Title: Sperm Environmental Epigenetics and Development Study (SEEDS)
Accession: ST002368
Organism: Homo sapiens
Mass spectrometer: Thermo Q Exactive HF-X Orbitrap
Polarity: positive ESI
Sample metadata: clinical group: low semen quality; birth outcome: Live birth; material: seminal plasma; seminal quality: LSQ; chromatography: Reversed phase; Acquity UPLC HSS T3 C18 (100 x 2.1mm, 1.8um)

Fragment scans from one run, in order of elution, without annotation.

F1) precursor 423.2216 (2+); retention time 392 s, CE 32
187.1079 100
72.0809 58
631.3415 42
215.1025 27
532.2736 25
403.2293 23
201.1245 11
229.1180 11
141.1023 8
632.3470 8

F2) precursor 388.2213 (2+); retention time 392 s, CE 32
120.0810 100
110.0716 63
336.1183 51
130.0659 49
350.1144 40
84.0445 27
84.0809 23
70.0651 22
388.2238 21
129.1024 18

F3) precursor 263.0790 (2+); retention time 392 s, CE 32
116.0708 100
120.0810 78
70.0653 7

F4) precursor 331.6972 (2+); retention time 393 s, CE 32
312.1775 100
156.5937 49
175.1189 44
110.0709 38
313.2737 23
302.7750 20
257.1370 19
313.1850 19
414.0600 19
95.5021 18

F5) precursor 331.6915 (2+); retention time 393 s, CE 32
312.1801 100
110.0713 46
156.5921 41
302.7991 36
175.1196 32
315.2020 27
72.0817 25
308.9037 25
297.1908 24
120.2726 20

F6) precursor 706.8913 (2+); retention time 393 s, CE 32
706.8931 100
129.1024 54
147.0766 15
240.1344 10
583.3085 10
130.0500 9
731.4052 8
565.2982 8
682.3757 7
186.1238 6

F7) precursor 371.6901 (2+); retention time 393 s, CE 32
72.0809 100
84.0445 62
240.0973 45
129.0660 42
118.0863 35
238.1190 25
132.1017 21
88.0393 20
212.1031 20
86.0964 18

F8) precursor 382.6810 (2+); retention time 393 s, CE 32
72.0808 100
88.0394 66
70.0288 48
129.1026 28
118.0864 27
382.6821 26
70.0656 23
677.3163 17
647.2682 15
374.1657 15

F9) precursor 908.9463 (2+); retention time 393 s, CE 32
908.9398 100
931.4442 9
284.1364 8
900.4280 8
1030.5109 6
900.9283 5
244.0920 5
835.9108 5
171.0770 5
245.0759 5

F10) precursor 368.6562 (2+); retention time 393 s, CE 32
248.6198 100
227.1396 62
110.0716 59
213.0961 56
84.0449 55
70.0654 49
195.0771 26
241.0832 20
249.1227 17
86.0965 17

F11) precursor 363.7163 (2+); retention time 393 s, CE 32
116.0708 100
385.2563 51
484.3270 46
132.0765 39
70.0653 39
87.0553 38
346.6911 36
346.1969 31
72.0810 27
86.0965 26

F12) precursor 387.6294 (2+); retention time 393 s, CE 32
120.0809 100
387.6289 95
110.0719 52
70.0654 29
336.1175 26
136.0767 24
350.1151 22
130.0657 22
84.0810 18
84.0447 18

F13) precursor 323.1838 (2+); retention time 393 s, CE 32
218.8699 100
110.0719 76
308.9161 76
208.8844 61
314.1791 59
156.0775 59
258.8619 49
305.1752 37
282.1702 30
202.8727 27

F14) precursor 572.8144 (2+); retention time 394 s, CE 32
86.0965 100
903.4787 50
242.1500 49
131.1182 46
129.1024 31
332.1939 22
563.8108 22
231.0975 21
84.0445 20
225.1237 19

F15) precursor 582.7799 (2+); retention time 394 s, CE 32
223.1079 100
86.0966 86
84.0445 64
136.0760 59
110.0715 58
129.1024 42
251.1024 36
147.0767 28
102.0553 28
84.0809 27

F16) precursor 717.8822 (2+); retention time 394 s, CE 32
717.8927 100
129.1024 39
110.0716 30
136.0762 20
147.0762 13
185.1647 13
156.0775 10
130.0497 10
102.0556 9
753.3925 8

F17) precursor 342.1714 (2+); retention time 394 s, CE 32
201.1235 100
156.0768 100
86.0965 78
110.0714 39
455.2220 32
116.0710 16
229.1195 12
199.1807 11
227.1771 10
245.0915 10

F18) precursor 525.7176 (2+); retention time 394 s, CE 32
110.0714 100
361.6492 54
84.0445 52
397.1676 38
405.6802 38
195.0820 37
241.0822 29
90.0551 26
361.1561 24
187.0713 22

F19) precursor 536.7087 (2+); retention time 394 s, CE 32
536.7088 100
110.0714 37
416.6709 21
120.0809 16
412.1438 16
84.0444 15
549.2034 13
492.6780 11
528.1960 7
417.1713 7

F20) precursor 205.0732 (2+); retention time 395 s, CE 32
190.9963 100
84.0445 57
191.9712 36
177.9569 35
145.9662 25
172.9857 24
159.9458 16
299.0914 14
187.0016 14
127.9566 13

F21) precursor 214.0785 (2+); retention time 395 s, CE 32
183.9122 100
84.0444 94
205.0735 82
201.9217 38
86.0965 22
203.9379 19
205.5725 19
299.0917 18
185.9272 15
168.9261 14

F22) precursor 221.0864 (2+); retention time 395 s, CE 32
205.0733 100
84.0445 78
214.0788 40
205.5722 21
299.0922 20
86.0966 17
191.0759 12
298.1071 11
316.1169 10
271.0977 10

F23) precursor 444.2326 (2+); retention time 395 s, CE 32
86.0965 100
643.2813 46
132.1021 40
110.0713 19
756.3618 15
84.0443 11
120.0810 10
254.1243 10
644.2769 9
364.6889 8

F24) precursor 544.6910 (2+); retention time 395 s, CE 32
544.6916 100
509.1732 29
500.6593 27
443.1458 18
429.1485 16
424.6531 13
509.6737 12
464.6678 12
300.1053 11
501.1583 10

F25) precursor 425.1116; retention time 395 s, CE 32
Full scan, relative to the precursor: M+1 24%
312.0278 100
284.0330 90
266.0225 50
239.0115 40
155.9743 34
425.1119 22
294.0165 21
286.0475 12
407.0963 8
221.0013 8

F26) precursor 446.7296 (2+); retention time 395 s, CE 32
120.0809 100
84.0447 43
110.0716 41
640.3411 33
106.0499 28
84.0805 27
86.0961 25
320.0358 23
70.0648 21
129.1013 21

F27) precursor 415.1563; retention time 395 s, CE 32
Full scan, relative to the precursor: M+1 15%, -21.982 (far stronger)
415.1562 100
176.0658 34
284.0620 10
234.0846 8
274.0777 7
186.0508 5
229.0565 3
369.1517 3
173.0295 3
302.0738 2

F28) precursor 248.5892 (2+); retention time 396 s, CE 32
84.9596 100
234.9552 62
174.8994 37
192.9131 37
235.0526 36
120.0810 35
217.0404 32
185.9071 31
318.7390 27
230.1397 26

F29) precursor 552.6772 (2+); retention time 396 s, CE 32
130.0657 100
115.0867 56
508.6487 32
84.0446 31
552.6693 27
508.1551 25
170.0617 24
110.0714 24
447.1228 23
86.0967 15

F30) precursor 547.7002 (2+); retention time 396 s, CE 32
547.6982 100
110.0715 31
129.1023 27
86.0965 25
84.0445 23
84.0808 19
136.0758 16
1072.4136 14
512.1780 13
101.0711 12

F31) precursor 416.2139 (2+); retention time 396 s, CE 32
187.1079 100
72.0808 51
403.2293 41
617.3262 31
215.1022 26
518.2544 18
274.1883 12
141.1026 8
239.1506 8
618.3291 6

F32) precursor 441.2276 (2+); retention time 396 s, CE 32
84.0444 100
120.0808 98
70.0653 75
152.0819 69
86.0967 69
409.1383 62
110.0717 53
101.0710 48
132.1020 44
243.1328 40

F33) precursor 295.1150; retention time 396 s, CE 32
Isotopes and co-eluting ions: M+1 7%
150.0776 100
295.1140 6

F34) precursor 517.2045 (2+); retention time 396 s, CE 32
110.0715 100
120.0812 61
397.1693 39
84.0445 34
361.6488 33
195.0823 20
962.3615 18
136.0761 17
397.6664 14
241.0810 14

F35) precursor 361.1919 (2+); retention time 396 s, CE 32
110.0713 100
70.0652 90
225.0991 77
84.0441 59
130.0504 50
352.1820 47
72.0806 47
343.1793 43
60.0443 42
147.0773 39

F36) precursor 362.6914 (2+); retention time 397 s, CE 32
70.0650 100
110.0715 81
60.0446 71
102.0548 67
484.3250 67
346.1973 64
84.0447 59
87.0542 58
116.0708 57
226.0866 45

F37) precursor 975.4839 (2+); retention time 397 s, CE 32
975.4725 100
756.3652 13
1511.6809 10
326.1733 8
756.8513 8
138.0549 6
1512.6693 5
187.1449 3
204.0869 3
813.4075 3

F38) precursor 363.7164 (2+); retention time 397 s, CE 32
116.0708 100
385.2541 54
484.3242 52
132.0769 39
70.0651 38
87.0554 35
346.6920 33
86.0967 24
346.1942 23
239.1516 22

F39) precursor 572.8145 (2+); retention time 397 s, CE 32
86.0965 100
136.0758 74
129.1024 57
110.0715 50
84.0446 46
84.0809 35
130.0863 34
215.1394 33
572.8157 27
120.0811 27

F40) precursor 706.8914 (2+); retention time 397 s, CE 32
110.0717 100
223.1084 47
129.1024 42
136.0755 32
147.0765 25
138.0552 24
130.0502 23
251.1010 16
126.0557 16
101.0710 15

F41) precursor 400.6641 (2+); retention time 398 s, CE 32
86.0965 100
110.0714 36
253.0928 13
687.2372 12
368.1186 9
483.1483 8
69.0701 8
400.6620 7
340.1262 4
271.1054 4

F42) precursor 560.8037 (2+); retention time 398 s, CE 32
215.1390 100
86.0964 90
243.1355 78
666.3205 48
129.1022 41
136.0758 36
356.2181 27
226.1202 22
338.2076 22
197.1286 22

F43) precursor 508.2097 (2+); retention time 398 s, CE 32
201.1233 100
110.0714 33
86.0965 28
120.0653 25
102.0549 18
130.0661 18
253.0923 15
787.3023 14
229.1183 12
156.1021 12

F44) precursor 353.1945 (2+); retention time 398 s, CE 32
110.0718 100
209.1031 62
86.0959 47
130.0497 33
315.1990 32
84.0439 31
147.0773 28
321.0750 23
339.0783 22
297.1834 21

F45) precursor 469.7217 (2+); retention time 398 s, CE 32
110.0714 100
315.1955 65
84.0445 56
570.2173 44
297.1826 38
86.0962 32
333.2060 28
227.1395 25
378.1412 23
102.0553 21

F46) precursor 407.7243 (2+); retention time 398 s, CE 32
70.0652 100
203.1029 88
133.0610 71
571.3541 49
244.0924 47
88.0395 46
86.0963 28
239.1488 25
472.2900 25
499.2625 22

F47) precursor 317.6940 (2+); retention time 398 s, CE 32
110.0719 100
303.0872 87
299.0926 72
284.1736 63
299.2039 43
266.1610 42
86.0966 39
315.1972 32
156.0773 26
188.0707 25

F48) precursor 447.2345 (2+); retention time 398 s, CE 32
447.2340 100
272.1292 36
110.0716 35
129.1021 26
195.0869 21
543.2498 16
84.0803 13
134.0447 9
86.0964 9
167.0922 7

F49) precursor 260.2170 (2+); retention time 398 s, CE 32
85.0285 100
201.6588 50
251.7035 41
112.1122 28
201.1125 20
227.9355 19
183.9120 19
213.9591 18
210.1731 15
84.0804 14

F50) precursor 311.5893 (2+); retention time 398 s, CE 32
260.0762 100
84.0449 44
296.9165 25
253.0625 25
204.5603 23
261.0437 23
260.5769 20
120.0811 18
293.0336 16
70.0651 16

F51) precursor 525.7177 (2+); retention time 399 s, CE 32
120.0809 100
86.0965 44
661.3651 35
106.0499 24
129.1024 24
661.8692 20
84.0809 19
110.0713 15
734.9003 13
730.8834 13

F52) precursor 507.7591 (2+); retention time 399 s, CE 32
332.1928 100
102.0551 84
129.1024 72
431.2615 57
471.1720 50
241.0822 44
261.1558 44
259.0924 42
84.0446 40
147.1129 37

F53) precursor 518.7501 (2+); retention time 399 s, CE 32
518.7505 100
84.0809 14
129.1024 12
102.0551 11
471.1716 6
147.1130 6
130.0865 5
241.0824 5
259.0926 5
84.0445 5

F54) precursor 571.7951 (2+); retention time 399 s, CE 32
110.0715 100
571.7986 51
129.1023 47
84.0445 40
86.0964 40
130.0487 31
84.0808 30
215.1392 28
347.1559 27
147.0765 25

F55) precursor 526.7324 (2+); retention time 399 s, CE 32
526.7339 100
84.0809 33
518.2230 24
517.7273 24
504.7193 20
120.0808 16
110.0716 14
129.1022 14
462.6852 13
454.1734 12

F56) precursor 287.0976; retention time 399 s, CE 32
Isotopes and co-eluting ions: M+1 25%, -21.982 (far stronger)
287.0950 100
269.0869 83
207.1120 10
62.9820 9
212.0152 5
220.8840 5
179.1167 5
218.8667 4
84.0808 4
199.0361 4

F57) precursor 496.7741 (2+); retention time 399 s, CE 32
86.0964 100
110.0719 61
129.1018 48
215.1391 45
136.0752 35
72.0808 34
201.1241 32
84.0440 29
84.0807 28
243.1381 27

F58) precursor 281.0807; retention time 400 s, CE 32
271.0949 100
265.0193 44
266.9987 43
206.0692 34
253.0843 33
140.0016 26
238.9516 22
121.9925 18
188.0619 17
266.9294 15

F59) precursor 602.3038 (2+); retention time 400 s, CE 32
602.3047 100
110.0716 33
84.0444 27
86.0964 24
129.1021 14
101.0709 12
84.0806 11
136.0756 11
232.1407 10
201.1237 9

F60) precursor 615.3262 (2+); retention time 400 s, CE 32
86.0966 100
110.0715 99
136.0755 73
129.1022 57
215.1394 52
243.1333 37
694.8420 30
201.1233 27
101.0717 23
695.3517 19

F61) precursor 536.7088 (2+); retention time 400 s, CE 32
110.0714 100
84.0444 79
136.0754 74
86.0963 73
84.0812 67
129.1026 63
682.0070 39
682.3239 38
201.1237 25
120.0810 23

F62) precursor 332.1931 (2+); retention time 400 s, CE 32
332.1951 100
72.0808 68
129.1023 51
309.6977 41
110.0715 35
147.1133 34
312.1754 24
547.3174 22
156.5919 17
226.1187 16

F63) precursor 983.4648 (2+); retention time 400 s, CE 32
983.4520 100
1051.5055 7
319.1401 5
817.3961 4
235.1188 3
974.9445 3
871.4093 3
224.1031 3
311.1355 3
329.1436 3

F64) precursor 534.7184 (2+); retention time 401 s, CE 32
84.0809 100
129.1024 62
86.0966 54
84.0445 52
110.0718 50
512.7042 47
136.0759 37
102.0553 34
525.7203 33
513.2031 22

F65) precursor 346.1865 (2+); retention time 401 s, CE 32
156.0771 100
110.0712 80
315.1957 77
249.0976 53
267.1085 52
319.6607 50
297.1880 49
328.6711 41
324.1251 37
221.1033 37

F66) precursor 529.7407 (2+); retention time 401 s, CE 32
110.0713 100
529.7417 73
136.0761 62
86.0966 61
84.0446 47
467.2646 47
129.1021 46
84.0809 34
120.0807 29
102.0550 26

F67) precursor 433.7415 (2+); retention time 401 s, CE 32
70.0652 100
110.0714 57
460.2529 35
213.1246 34
84.0805 33
279.1609 33
302.7981 26
363.2066 22
310.1808 20
267.1554 18

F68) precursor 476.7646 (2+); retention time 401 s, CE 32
86.0965 100
156.0772 45
110.0715 29
171.1123 23
476.7663 20
839.4395 15
84.0444 10
269.1621 9
101.0710 9
143.1189 9

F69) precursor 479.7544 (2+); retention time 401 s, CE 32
479.7529 100
136.0758 23
110.0714 20
232.1418 14
470.7484 11
84.0441 10
86.0966 10
70.0652 10
608.2866 9
116.0708 8

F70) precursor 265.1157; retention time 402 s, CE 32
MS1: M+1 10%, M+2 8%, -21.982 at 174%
110.0709 100
213.0977 93
202.9857 59
220.9923 58
156.0766 52
233.0000 48
205.0103 45
152.0332 45
98.9752 35
251.0106 35

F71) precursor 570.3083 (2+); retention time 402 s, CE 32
570.3092 100
110.0715 60
460.2818 39
84.0447 21
147.0768 20
130.0500 19
86.0964 16
129.1020 15
101.0709 11
187.1440 10

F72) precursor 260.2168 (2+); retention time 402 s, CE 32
85.0285 100
201.1124 30
60.0811 9
99.0805 5
144.1022 4
71.0859 2
65.0424 1

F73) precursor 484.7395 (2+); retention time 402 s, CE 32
133.0611 100
84.0445 66
136.0759 38
110.0717 34
545.2984 32
527.2910 29
87.0554 26
195.0873 26
836.4323 24
499.2910 22

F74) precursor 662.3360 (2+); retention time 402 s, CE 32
231.0977 100
136.0759 83
360.1404 71
586.9412 68
203.1030 62
474.2280 61
110.0715 61
361.1420 57
573.2965 54
235.1457 51

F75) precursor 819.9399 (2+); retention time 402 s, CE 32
819.9309 100
129.1024 31
136.0760 27
173.1288 27
186.1233 9
201.1239 9
234.1072 6
490.2635 6
147.0771 6
130.0500 5

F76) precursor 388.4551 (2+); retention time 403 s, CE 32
120.0807 100
110.0711 47
84.0808 21
462.5781 16
70.0655 16
136.0762 14
369.7025 11
129.1024 9
378.7073 8
456.5664 7

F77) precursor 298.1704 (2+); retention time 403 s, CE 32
300.0627 100
282.0508 23
284.0316 19
301.0633 14
281.0492 13
283.0368 8
302.8052 6
266.0201 5
300.1428 3
73.0470 3

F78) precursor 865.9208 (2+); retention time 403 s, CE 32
865.9299 100
129.1021 36
138.0556 23
147.0772 21
223.1081 19
825.4032 15
862.1974 14
130.0501 14
284.1380 13
230.1160 13

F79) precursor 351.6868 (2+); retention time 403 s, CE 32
329.1356 100
72.0808 57
133.0611 39
128.0715 35
86.0966 29
110.0715 27
293.6161 24
218.8720 22
329.6364 22
319.1610 21

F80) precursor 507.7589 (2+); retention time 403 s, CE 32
110.0713 100
86.0964 91
129.1020 75
84.0448 74
120.0806 55
201.1240 52
72.0810 52
136.0755 49
84.0808 48
102.0551 30

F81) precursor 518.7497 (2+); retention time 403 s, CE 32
110.0714 100
120.0810 72
84.0809 63
86.0963 61
84.0444 59
129.1015 44
201.1260 32
136.0754 29
72.0809 25
112.1118 23

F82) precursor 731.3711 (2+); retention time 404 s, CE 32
731.3734 100
120.0810 56
709.8696 40
129.1025 27
566.2469 23
710.3589 19
722.8627 16
896.4967 16
253.1183 14
314.1338 11

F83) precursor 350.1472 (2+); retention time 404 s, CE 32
328.1343 100
350.1454 35
292.6155 31
328.6358 25
72.0809 11
584.2238 6
314.6282 6
293.1167 6
74.0602 5
235.1013 4

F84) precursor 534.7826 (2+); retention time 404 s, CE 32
173.1288 100
136.0760 43
129.1024 27
86.0966 27
868.4426 23
201.1238 21
84.0810 10
434.7248 9
705.3795 8
869.4477 8

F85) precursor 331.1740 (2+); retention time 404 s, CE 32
72.0809 100
90.0551 61
231.0974 58
360.1406 52
203.1028 42
473.2194 14
86.0965 14
110.0713 13
213.0924 9
74.0597 8

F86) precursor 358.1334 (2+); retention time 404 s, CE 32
336.1207 100
72.0810 87
86.0965 76
116.0710 42
74.0602 40
243.1361 31
90.0548 27
336.6212 25
358.1375 24
324.0283 23

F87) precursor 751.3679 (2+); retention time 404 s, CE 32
751.3676 100
245.0769 59
358.1618 42
110.0716 28
217.0821 28
932.4317 22
129.1024 19
471.2509 17
769.3616 15
1031.4924 11

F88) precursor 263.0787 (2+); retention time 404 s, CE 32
116.0706 100
120.0809 76
84.0443 19
263.0801 14
86.0961 8
70.0652 7
248.9017 5
248.9667 4
174.9006 4
129.0663 3

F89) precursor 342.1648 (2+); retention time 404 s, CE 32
201.1232 100
156.0763 89
86.0965 75
231.0974 43
203.1030 42
72.0808 40
110.0724 37
74.0603 35
320.1457 29
455.2264 25

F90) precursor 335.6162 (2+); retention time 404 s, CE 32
156.0774 100
298.6039 90
72.0810 80
136.0757 77
158.0696 59
84.0444 57
90.0550 52
270.0938 52
317.2119 51
261.0624 45

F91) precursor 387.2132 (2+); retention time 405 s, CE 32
387.2123 100
378.2076 99
369.2056 43
110.0714 41
423.2079 36
286.1528 36
378.7112 31
156.0776 23
369.7053 20
315.1960 14

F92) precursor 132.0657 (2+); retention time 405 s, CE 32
104.9635 100
86.0965 91
56.9425 74
90.9478 74
72.9373 60
118.9428 51
74.9529 40
117.9461 27
88.9685 24
88.9322 21

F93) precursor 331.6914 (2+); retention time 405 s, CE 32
72.0809 100
110.0716 41
213.0971 28
308.6885 28
312.1668 23
315.1960 22
237.1336 20
545.2958 18
313.6807 17
322.6883 14

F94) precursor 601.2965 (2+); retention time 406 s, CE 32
601.2988 100
110.0714 34
86.0964 20
84.0445 16
129.1018 12
101.0711 10
232.1404 9
136.0760 9
84.0808 8
460.2842 8

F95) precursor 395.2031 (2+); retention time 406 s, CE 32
72.0813 100
110.0718 55
395.2003 55
86.0961 44
328.8709 28
477.8597 28
405.8680 24
388.3103 24
90.0544 22

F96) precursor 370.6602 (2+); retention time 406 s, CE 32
362.1501 100
361.6551 88
317.6446 85
353.1427 72
317.1512 69
353.6368 64
370.6609 47
253.1196 42
326.1582 36
84.0445 34

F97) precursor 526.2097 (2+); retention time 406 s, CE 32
110.0715 100
84.0445 29
84.0808 26
129.1023 24
115.0503 24
634.3240 21
157.0610 20
633.9890 19
202.0823 18
159.0925 16

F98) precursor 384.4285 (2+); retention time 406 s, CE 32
368.4165 100
218.8676 44
368.9184 42
202.8729 39
220.8852 36
322.9503 33
208.8842 31
203.8800 31
294.9545 31
467.9165 25

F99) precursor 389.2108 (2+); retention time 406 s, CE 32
195.0913 100
120.0813 79
213.1019 26
110.0718 23
70.0651 21
84.0806 11
120.0652 11
462.5803 10
243.6402 10
302.7842 10

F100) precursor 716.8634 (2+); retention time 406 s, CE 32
136.0758 100
147.0765 16
110.0715 14
320.1236 12
102.0550 12
137.0793 12
129.1022 12
235.1444 12
101.0711 11
785.6431 11
